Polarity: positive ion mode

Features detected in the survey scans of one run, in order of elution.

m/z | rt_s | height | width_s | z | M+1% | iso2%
599.520 | 1030 | 1.2e1 | 5 | - | - | -
112.018 | 1030 | 1.0e1 | 4 | - | - | -
510.497 | 1031 | 3.9e1 | 14 | - | - | -
698.215 | 1031 | 2.1e1 | 4 | - | - | -
331.215 | 1031 | 1.4e1 | 4 | - | - | -
385.292 | 1031 | 1.2e1 | 7 | - | - | -
464.435 | 1031 | 1.0e1 | 4 | - | - | -
182.195 | 1031 | 4.4e1 | 14 | - | - | -
690.684 | 1031 | 3.5e1 | 13 | - | - | -
549.506 | 1031 | 2.5e1 | 7 | - | - | -
700.665 | 1031 | 2.5e1 | 10 | - | - | -
229.143 | 1031 | 1.8e1 | 3 | - | - | -
111.021 | 1031 | 1.5e1 | 6 | - | - | -
414.274 | 1031 | 1.1e1 | 4 | - | - | -
265.965 | 1032 | 3.2e1 | 6 | - | - | -
215.133 | 1032 | 2.5e1 | 9 | - | - | -
543.449 | 1032 | 1.1e1 | 6 | - | - | -
646.626 | 1033 | 4.5e1 | 3 | - | - | -
569.591 | 1033 | 2.9e1 | 7 | - | - | -
623.634 | 1033 | 2.9e1 | 4 | - | - | -
512.514 | 1033 | 2.6e1 | 4 | - | - | -
521.477 | 1033 | 2.4e1 | 3 | - | - | -
158.972 | 1033 | 2.2e1 | 9 | - | - | -
587.527 | 1033 | 2.2e1 | 5 | - | - | -
744.736 | 1033 | 1.4e1 | 4 | - | - | -
689.700 | 1033 | 1.4e1 | 5 | - | - | -
197.986 | 1033 | 1.3e1 | 5 | - | - | -
470.484 | 1033 | 1.1e1 | 6 | - | - | -
660.642 | 1033 | 3.9e1 | 3 | - | - | -
688.671 | 1033 | 2.5e1 | 3 | - | - | -
597.627 | 1033 | 2.4e1 | 6 | - | - | -
556.580 | 1033 | 2.1e1 | 7 | - | - | -
559.502 | 1033 | 1.8e1 | 5 | - | - | -
492.454 | 1033 | 1.7e1 | 4 | - | - | -
326.885 | 1033 | 1.1e1 | 4 | - | - | -
562.535 | 1034 | 4.2e1 | 12 | - | - | -
637.628 | 1034 | 3.0e1 | 4 | - | - | -
665.676 | 1034 | 2.9e1 | 8 | - | - | -
645.599 | 1034 | 2.7e1 | 3 | - | - | -
355.284 | 1034 | 2.5e1 | 7 | - | - | -
498.507 | 1034 | 2.0e1 | 3 | - | - | -
541.541 | 1034 | 1.7e1 | 3 | - | - | -
524.521 | 1034 | 4.5e1 | 21 | - | - | -
548.509 | 1034 | 4.5e1 | 5 | - | - | -
676.678 | 1034 | 3.9e1 | 11 | - | - | -
443.342 | 1034 | 3.6e1 | 9 | - | - | -
593.580 | 1034 | 3.6e1 | 8 | - | - | -
560.520 | 1034 | 3.0e1 | 14 | - | - | -
651.659 | 1034 | 2.7e1 | 12 | - | - | -
535.496 | 1034 | 2.5e1 | 4 | - | - | -
684.643 | 1034 | 2.3e1 | 3 | - | - | -
675.670 | 1034 | 2.1e1 | 7 | - | - | -
506.465 | 1034 | 2.0e1 | 8 | - | - | -
528.547 | 1034 | 1.6e1 | 4 | - | - | -
595.603 | 1035 | 3.4e1 | 13 | - | - | -
567.568 | 1035 | 3.0e1 | 9 | - | - | -
265.969 | 1035 | 2.6e1 | 4 | - | - | -
527.445 | 1035 | 1.2e1 | 6 | - | - | -
236.983 | 1035 | 1.1e1 | 5 | - | - | -
624.645 | 1035 | 4.5e1 | 7 | - | - | -
399.314 | 1035 | 3.0e1 | 6 | - | - | -
158.967 | 1035 | 2.8e1 | 5 | - | - | -
586.535 | 1035 | 2.3e1 | 11 | - | - | -
626.568 | 1035 | 2.3e1 | 3 | - | - | -
147.938 | 1035 | 7.1e0 | 5 | - | - | -
664.664 | 1036 | 3.2e1 | 3 | - | - | -
732.744 | 1036 | 1.9e1 | 7 | - | - | -
598.646 | 1036 | 1.8e1 | 4 | - | - | -
507.467 | 1036 | 1.5e1 | 5 | - | - | -
136.021 | 1036 | 9.1e0 | 3 | - | - | -
473.365 | 1036 | 8.1e0 | 4 | - | - | -
508.473 | 1036 | 3.0e1 | 5 | - | - | -
584.584 | 1036 | 2.8e1 | 4 | - | - | -
688.661 | 1036 | 2.7e1 | 3 | - | - | -
589.543 | 1036 | 2.1e1 | 4 | - | - | -
541.444 | 1036 | 9.1e0 | 5 | - | - | -
628.583 | 1037 | 3.2e1 | 11 | - | - | -
443.335 | 1037 | 3.0e1 | 4 | - | - | -
649.644 | 1037 | 3.0e1 | 5 | - | - | -
614.589 | 1037 | 2.8e1 | 6 | - | - | -
555.570 | 1037 | 2.4e1 | 4 | - | - | -
511.503 | 1037 | 1.5e1 | 5 | - | - | -
770.771 | 1037 | 1.3e1 | 4 | - | - | -
750.552 | 1037 | 1.3e1 | 4 | - | - | -
593.588 | 1037 | 3.5e1 | 5 | - | - | -
217.106 | 1037 | 2.6e1 | 9 | - | - | -
764.680 | 1037 | 1.1e1 | 6 | - | - | -
331.222 | 1037 | 9.3e0 | 4 | - | - | -
676.667 | 1038 | 4.4e1 | 5 | - | - | -
520.492 | 1038 | 2.9e1 | 4 | - | - | -
656.621 | 1038 | 2.5e1 | 4 | - | - | -
526.432 | 1038 | 2.1e1 | 5 | - | - | -
519.463 | 1038 | 2.0e1 | 7 | - | - | -
147.934 | 1038 | 1.1e1 | 8 | - | - | -
715.207 | 1038 | 1.1e1 | 5 | - | - | -
624.635 | 1038 | 4.2e1 | 8 | - | - | -
182.197 | 1038 | 3.5e1 | 6 | - | - | -
581.585 | 1038 | 3.4e1 | 10 | - | - | -
574.535 | 1038 | 3.2e1 | 4 | - | - | -
675.648 | 1038 | 3.1e1 | 5 | - | - | -
545.479 | 1038 | 1.5e1 | 6 | - | - | -
438.393 | 1038 | 1.2e1 | 5 | - | - | -
605.590 | 1039 | 2.8e1 | 8 | - | - | -
637.647 | 1039 | 2.5e1 | 5 | - | - | -
599.527 | 1039 | 1.5e1 | 4 | - | - | -
663.471 | 1039 | 1.2e1 | 6 | - | - | -
546.492 | 1039 | 3.1e1 | 5 | - | - | -
518.468 | 1039 | 2.2e1 | 11 | - | - | -
530.487 | 1039 | 1.5e1 | 3 | - | - | -
652.679 | 1040 | 3.5e1 | 7 | - | - | -
487.368 | 1040 | 2.8e1 | 3 | - | - | -
728.700 | 1040 | 2.0e1 | 5 | - | - | -
541.552 | 1040 | 1.9e1 | 5 | - | - | -
482.395 | 1040 | 1.6e1 | 4 | - | - | -
516.459 | 1040 | 1.2e1 | 5 | - | - | -
105.956 | 1040 | 1.0e1 | 7 | - | - | -
173.086 | 1040 | 8.1e0 | 3 | - | - | -
633.610 | 1040 | 3.0e1 | 5 | - | - | -
672.635 | 1040 | 2.9e1 | 5 | - | - | -
525.526 | 1040 | 1.9e1 | 5 | - | - | -
698.649 | 1040 | 1.7e1 | 7 | - | - | -
111.024 | 1040 | 1.3e1 | 3 | - | - | -
505.462 | 1040 | 1.3e1 | 5 | - | - | -
463.398 | 1040 | 8.1e0 | 5 | - | - | -
265.973 | 1041 | 3.6e1 | 7 | - | - | -
575.529 | 1041 | 2.1e1 | 6 | - | - | -
714.696 | 1041 | 2.1e1 | 7 | - | - | -
687.645 | 1041 | 1.7e1 | 5 | - | - | -
136.025 | 1041 | 1.1e1 | 5 | - | - | -
536.524 | 1041 | 4.3e1 | 7 | - | - | -
718.723 | 1041 | 2.1e1 | 4 | - | - | -
444.350 | 1041 | 1.0e1 | 2 | - | - | -
661.634 | 1042 | 2.8e1 | 5 | - | - | -
626.642 | 1042 | 2.4e1 | 9 | - | - | -
589.553 | 1042 | 2.1e1 | 6 | - | - | -
229.140 | 1042 | 1.8e1 | 6 | - | - | -
559.487 | 1042 | 1.7e1 | 7 | - | - | -
543.461 | 1042 | 1.4e1 | 3 | - | - | -
452.412 | 1042 | 1.3e1 | 4 | - | - | -
676.679 | 1042 | 3.6e1 | 4 | - | - | -
548.519 | 1042 | 3.4e1 | 5 | - | - | -
621.621 | 1042 | 3.3e1 | 12 | - | - | -
756.748 | 1042 | 1.2e1 | 4 | - | - | -
701.680 | 1042 | 1.0e1 | 4 | - | - | -
630.599 | 1043 | 3.6e1 | 5 | - | - | -
607.604 | 1043 | 3.2e1 | 6 | - | - | -
600.541 | 1043 | 3.2e1 | 4 | - | - | -
487.363 | 1043 | 3.2e1 | 2 | - | - | -
563.538 | 1043 | 3.2e1 | 4 | - | - | -
546.517 | 1043 | 2.5e1 | 4 | - | - | -
508.494 | 1043 | 2.4e1 | 4 | - | - | -
215.129 | 1043 | 2.1e1 | 5 | - | - | -
301.163 | 1043 | 1.7e1 | 5 | - | - | -
544.495 | 1043 | 1.5e1 | 12 | - | - | -
438.398 | 1043 | 1.2e1 | 4 | - | - | -
750.519 | 1043 | 9.1e0 | 4 | - | - | -
674.652 | 1043 | 3.8e1 | 6 | - | - | -
565.554 | 1043 | 3.2e1 | 7 | - | - | -
688.679 | 1043 | 3.1e1 | 8 | - | - | -
413.272 | 1043 | 3.1e1 | 6 | - | - | -
158.968 | 1043 | 2.5e1 | 9 | - | - | -
492.454 | 1043 | 2.0e1 | 6 | - | - | -
506.468 | 1043 | 1.9e1 | 6 | - | - | -
632.602 | 1044 | 4.5e1 | 3 | - | - | -
662.666 | 1044 | 4.4e1 | 5 | - | - | -
526.535 | 1044 | 3.6e1 | 6 | - | - | -
615.551 | 1044 | 1.9e1 | 4 | - | - | -
575.540 | 1044 | 1.7e1 | 6 | - | - | -
391.285 | 1044 | 1.7e1 | 12 | - | - | -
430.932 | 1044 | 1.2e1 | 8 | - | - | -
672.652 | 1044 | 3.3e1 | 4 | - | - | -
633.623 | 1044 | 3.2e1 | 7 | - | - | -
642.599 | 1044 | 2.3e1 | 9 | - | - | -
684.646 | 1044 | 2.2e1 | 7 | - | - | -
732.745 | 1044 | 1.5e1 | 7 | - | - | -
678.690 | 1045 | 3.0e1 | 4 | - | - | -
577.558 | 1045 | 2.9e1 | 5 | - | - | -
656.622 | 1045 | 2.9e1 | 7 | - | - | -
520.487 | 1045 | 2.1e1 | 5 | - | - | -
621.464 | 1045 | 1.9e1 | 5 | - | - | -
553.558 | 1045 | 3.8e1 | 13 | - | - | -
614.563 | 1045 | 3.4e1 | 6 | - | - | -
603.564 | 1045 | 2.7e1 | 5 | - | - | -
742.702 | 1045 | 1.3e1 | 4 | - | - | -
331.219 | 1045 | 1.1e1 | 3 | - | - | -
149.939 | 1045 | 1.1e1 | 5 | - | - | -
619.439 | 1045 | 1.1e1 | 3 | - | - | -
638.664 | 1046 | 4.3e1 | 8 | - | - | -
549.518 | 1046 | 4.1e1 | 9 | - | - | -
644.609 | 1046 | 3.3e1 | 3 | - | - | -
584.490 | 1046 | 1.4e1 | 4 | - | - | -
635.624 | 1046 | 3.9e1 | 14 | - | - | -
667.677 | 1046 | 2.0e1 | 3 | - | - | -
740.726 | 1046 | 1.3e1 | 3 | - | - | -
365.894 | 1046 | 7.1e0 | 5 | - | - | -
609.627 | 1047 | 3.5e1 | 5 | - | - | -
522.508 | 1047 | 3.1e1 | 7 | - | - | -
498.509 | 1047 | 2.5e1 | 7 | - | - | -
630.594 | 1047 | 4.3e1 | 15 | - | - | -
586.535 | 1047 | 2.3e1 | 5 | - | - | -
700.675 | 1047 | 1.8e1 | 4 | - | - | -
111.019 | 1047 | 1.3e1 | 12 | - | - | -
662.656 | 1048 | 3.6e1 | 3 | - | - | -
129.992 | 1048 | 2.8e1 | 23 | - | - | -
506.477 | 1048 | 2.8e1 | 4 | - | - | -
595.614 | 1048 | 2.7e1 | 4 | - | - | -
586.542 | 1048 | 2.6e1 | 5 | - | - | -
628.591 | 1048 | 2.3e1 | 4 | - | - | -
651.666 | 1048 | 2.1e1 | 3 | - | - | -
526.534 | 1049 | 3.6e1 | 8 | - | - | -
510.501 | 1049 | 2.6e1 | 7 | - | - | -
523.503 | 1049 | 2.4e1 | 14 | - | - | -
556.579 | 1049 | 2.0e1 | 6 | - | - | -
750.524 | 1049 | 9.1e0 | 4 | - | - | -
173.083 | 1049 | 9.1e0 | 6 | - | - | -
607.596 | 1049 | 3.8e1 | 10 | - | - | -
546.498 | 1049 | 2.2e1 | 4 | - | - | -
584.601 | 1049 | 1.9e1 | 3 | - | - | -
529.451 | 1049 | 1.5e1 | 11 | - | - | -
644.616 | 1050 | 3.9e1 | 8 | - | - | -
510.509 | 1050 | 3.1e1 | 10 | - | - | -
642.593 | 1050 | 2.7e1 | 9 | - | - | -
603.576 | 1050 | 2.0e1 | 3 | - | - | -
487.357 | 1050 | 2.0e1 | 5 | - | - | -
102.095 | 1050 | 2.0e1 | 5 | - | - | -
541.553 | 1050 | 1.9e1 | 4 | - | - | -
720.720 | 1050 | 1.6e1 | 5 | - | - | -
732.723 | 1050 | 1.6e1 | 4 | - | - | -
359.235 | 1050 | 1.2e1 | 4 | - | - | -
596.622 | 1050 | 4.6e1 | 2 | - | - | -
678.675 | 1050 | 3.9e1 | 5 | - | - | -
524.521 | 1050 | 3.4e1 | 6 | - | - | -
600.555 | 1050 | 3.1e1 | 7 | - | - | -
401.940 | 1050 | 9.1e0 | 7 | - | - | -
243.130 | 1050 | 7.1e0 | 5 | - | - | -
554.570 | 1051 | 4.2e1 | 8 | - | - | -
676.669 | 1051 | 3.9e1 | 7 | - | - | -
621.616 | 1051 | 2.8e1 | 6 | - | - | -
690.703 | 1051 | 2.6e1 | 6 | - | - | -
496.483 | 1051 | 2.5e1 | 6 | - | - | -
684.659 | 1051 | 2.3e1 | 4 | - | - | -
749.753 | 1051 | 1.2e1 | 4 | - | - | -
562.536 | 1051 | 4.3e1 | 12 | - | - | -
605.587 | 1051 | 3.7e1 | 11 | - | - | -
570.592 | 1051 | 2.6e1 | 8 | - | - | -
508.480 | 1051 | 2.5e1 | 4 | - | - | -
675.665 | 1051 | 2.4e1 | 4 | - | - | -
715.688 | 1051 | 1.6e1 | 3 | - | - | -
516.449 | 1051 | 1.0e1 | 7 | - | - | -
146.988 | 1052 | 4.5e1 | 6 | - | - | -
538.545 | 1052 | 4.1e1 | 5 | - | - | -
597.606 | 1052 | 2.6e1 | 5 | - | - | -
689.662 | 1052 | 1.9e1 | 3 | - | - | -
514.540 | 1052 | 1.5e1 | 5 | - | - | -
170.100 | 1052 | 1.3e1 | 11 | - | - | -
680.709 | 1052 | 2.0e1 | 6 | - | - | -
695.716 | 1052 | 1.5e1 | 3 | - | - | -
470.490 | 1052 | 1.4e1 | 3 | - | - | -
595.597 | 1053 | 3.0e1 | 3 | - | - | -
537.524 | 1053 | 2.8e1 | 8 | - | - | -
158.971 | 1053 | 2.4e1 | 9 | - | - | -
687.654 | 1053 | 2.1e1 | 6 | - | - | -
548.520 | 1053 | 4.2e1 | 8 | - | - | -
579.576 | 1053 | 3.3e1 | 4 | - | - | -
572.517 | 1053 | 2.7e1 | 8 | - | - | -
531.471 | 1053 | 1.8e1 | 4 | - | - | -
486.497 | 1053 | 1.3e1 | 4 | - | - | -
717.693 | 1053 | 1.2e1 | 4 | - | - | -
590.558 | 1054 | 4.3e1 | 7 | - | - | -
623.632 | 1054 | 3.2e1 | 9 | - | - | -
540.564 | 1054 | 4.3e1 | 3 | - | - | -
518.467 | 1054 | 1.9e1 | 6 | - | - | -
542.470 | 1054 | 1.3e1 | 5 | - | - | -
147.937 | 1054 | 1.1e1 | 4 | - | - | -
521.489 | 1055 | 2.2e1 | 10 | - | - | -
716.699 | 1055 | 2.0e1 | 5 | - | - | -
339.348 | 1055 | 1.9e1 | 4 | - | - | -
740.694 | 1055 | 1.0e1 | 3 | - | - | -
703.563 | 1055 | 9.6e0 | 5 | - | - | -
706.696 | 1055 | 2.2e1 | 3 | - | - | -
685.649 | 1055 | 1.5e1 | 4 | - | - | -
647.618 | 1056 | 2.9e1 | 7 | - | - | -
677.666 | 1056 | 2.5e1 | 10 | - | - | -
698.674 | 1056 | 2.1e1 | 3 | - | - | -
443.337 | 1056 | 1.8e1 | 3 | - | - | -
259.152 | 1056 | 1.2e1 | 6 | - | - | -
559.498 | 1056 | 1.9e1 | 4 | - | - | -
129.991 | 1057 | 3.6e1 | 13 | - | - | -
145.988 | 1057 | 3.0e1 | 6 | - | - | -
563.533 | 1057 | 2.2e1 | 3 | - | - | -
273.172 | 1057 | 3.9e1 | 15 | - | - | -
1074.742 | 1057 | 1.2e1 | 3 | - | - | -
676.673 | 1058 | 3.9e1 | 4 | - | - | -
628.587 | 1058 | 2.9e1 | 4 | - | - | -
593.581 | 1058 | 2.6e1 | 4 | - | - | -
506.475 | 1058 | 2.1e1 | 3 | - | - | -
601.536 | 1058 | 1.6e1 | 5 | - | - | -
637.836 | 1058 | 8.2e0 | 5 | - | - | -
520.482 | 1058 | 2.9e1 | 9 | - | - | -
546.507 | 1058 | 2.4e1 | 6 | - | - | -
530.841 | 1058 | 2.0e1 | 5 | - | - | -
494.472 | 1058 | 1.8e1 | 7 | - | - | -
690.690 | 1059 | 3.4e1 | 5 | - | - | -
614.550 | 1059 | 2.7e1 | 4 | - | - | -
673.891 | 1059 | 2.5e1 | 8 | - | - | -
710.700 | 1059 | 1.6e1 | 5 | - | - | -
227.958 | 1059 | 8.1e0 | 3 | - | - | -
906.827 | 1059 | 3.0e1 | 10 | - | - | -
629.579 | 1059 | 2.3e1 | 5 | - | - | -
643.594 | 1059 | 1.8e1 | 4 | - | - | -
573.515 | 1059 | 1.7e1 | 5 | - | - | -
740.708 | 1059 | 1.4e1 | 6 | - | - | -
764.751 | 1059 | 1.2e1 | 6 | - | - | -
741.866 | 1060 | 3.1e1 | 6 | - | - | -
974.812 | 1060 | 2.2e1 | 8 | - | - | -
1042.794 | 1060 | 1.9e1 | 9 | - | - | -
304.979 | 1060 | 1.9e1 | 5 | - | - | -
613.535 | 1060 | 1.4e1 | 4 | - | - | -
495.861 | 1060 | 1.1e1 | 5 | - | - | -
401.934 | 1060 | 3.0e1 | 5 | - | - | -
809.874 | 1060 | 2.1e1 | 12 | - | - | -
773.828 | 1060 | 1.6e1 | 6 | - | - | -
1216.744 | 1060 | 1.5e1 | 3 | - | - | -
838.836 | 1061 | 4.2e1 | 4 | - | - | -
644.607 | 1061 | 3.7e1 | 6 | - | - | -
664.674 | 1061 | 3.5e1 | 4 | - | - | -
605.913 | 1061 | 3.3e1 | 7 | - | - | -
232.016 | 1061 | 1.8e1 | 7 | - | - | -
1006.772 | 1061 | 1.6e1 | 4 | - | - | -
537.911 | 1061 | 3.8e1 | 6 | - | - | -
637.644 | 1061 | 2.9e1 | 3 | - | - | -
507.480 | 1061 | 1.4e1 | 4 | - | - | -
674.653 | 1062 | 3.6e1 | 7 | - | - | -
522.511 | 1062 | 2.8e1 | 8 | - | - | -
786.801 | 1062 | 1.2e1 | 7 | - | - | -
638.652 | 1062 | 4.4e1 | 8 | - | - | -
597.617 | 1062 | 3.2e1 | 5 | - | - | -
579.564 | 1062 | 3.0e1 | 8 | - | - | -
456.850 | 1062 | 9.2e0 | 5 | - | - | -
660.629 | 1063 | 3.6e1 | 3 | - | - | -
217.112 | 1063 | 2.9e1 | 6 | - | - | -
496.496 | 1063 | 2.5e1 | 5 | - | - | -
718.725 | 1063 | 2.0e1 | 4 | - | - | -
538.540 | 1063 | 4.5e1 | 8 | - | - | -
602.565 | 1063 | 3.7e1 | 6 | - | - | -
692.701 | 1063 | 3.4e1 | 8 | - | - | -
530.846 | 1063 | 2.7e1 | 6 | - | - | -
512.519 | 1063 | 2.6e1 | 7 | - | - | -
537.515 | 1063 | 2.5e1 | 6 | - | - | -
702.692 | 1063 | 2.3e1 | 4 | - | - | -
102.088 | 1063 | 1.5e1 | 3 | - | - | -
615.585 | 1063 | 1.5e1 | 4 | - | - | -
470.479 | 1063 | 1.1e1 | 8 | - | - | -
536.527 | 1064 | 4.1e1 | 13 | - | - | -
510.499 | 1064 | 3.0e1 | 8 | - | - | -
555.575 | 1064 | 2.1e1 | 5 | - | - | -
355.290 | 1064 | 1.0e1 | 3 | - | - | -
273.172 | 1064 | 4.5e1 | 3 | - | - | -
469.930 | 1064 | 3.9e1 | 4 | - | - | -
540.551 | 1064 | 3.8e1 | 9 | - | - | -
642.612 | 1064 | 2.7e1 | 5 | - | - | -
549.516 | 1064 | 2.7e1 | 5 | - | - | -
677.686 | 1064 | 2.0e1 | 6 | - | - | -
157.089 | 1064 | 1.0e1 | 3 | - | - | -
562.528 | 1065 | 4.4e1 | 5 | - | - | -
678.684 | 1065 | 4.1e1 | 9 | - | - | -
548.524 | 1065 | 4.0e1 | 8 | - | - | -
741.876 | 1065 | 2.1e1 | 4 | - | - | -
519.471 | 1065 | 1.8e1 | 7 | - | - | -
665.566 | 1065 | 8.8e0 | 3 | - | - | -
664.669 | 1065 | 4.4e1 | 5 | - | - | -
619.592 | 1065 | 4.3e1 | 3 | - | - | -
616.573 | 1065 | 4.2e1 | 9 | - | - | -
595.601 | 1065 | 3.6e1 | 4 | - | - | -
605.572 | 1065 | 3.4e1 | 6 | - | - | -
647.620 | 1065 | 3.1e1 | 5 | - | - | -
637.655 | 1065 | 3.0e1 | 3 | - | - | -
714.680 | 1065 | 2.5e1 | 4 | - | - | -
443.345 | 1065 | 1.1e1 | 4 | - | - | -
520.477 | 1066 | 3.5e1 | 6 | - | - | -
532.484 | 1066 | 2.8e1 | 3 | - | - | -
572.520 | 1066 | 2.4e1 | 4 | - | - | -
561.518 | 1066 | 2.3e1 | 7 | - | - | -
523.510 | 1066 | 2.3e1 | 4 | - | - | -
406.337 | 1066 | 1.8e1 | 6 | - | - | -
331.211 | 1066 | 1.1e1 | 5 | - | - | -
136.024 | 1066 | 9.1e0 | 5 | - | - | -
700.679 | 1067 | 2.8e1 | 6 | - | - | -
623.623 | 1067 | 2.8e1 | 3 | - | - | -
625.632 | 1067 | 2.7e1 | 4 | - | - | -
326.882 | 1067 | 2.0e1 | 5 | - | - | -
716.711 | 1067 | 2.2e1 | 6 | - | - | -
529.455 | 1067 | 1.5e1 | 4 | - | - | -
534.502 | 1068 | 3.8e1 | 2 | - | - | -
375.806 | 1069 | 4.5e1 | 4 | - | - | -
178.995 | 1070 | 3.7e1 | 4 | - | - | -
110.522 | 1072 | 3.8e1 | 3 | - | - | -
180.006 | 1072 | 8.1e0 | 4 | - | - | -
359.818 | 1072 | 2.2e1 | 4 | - | - | -
214.897 | 1073 | 1.8e1 | 4 | - | - | -
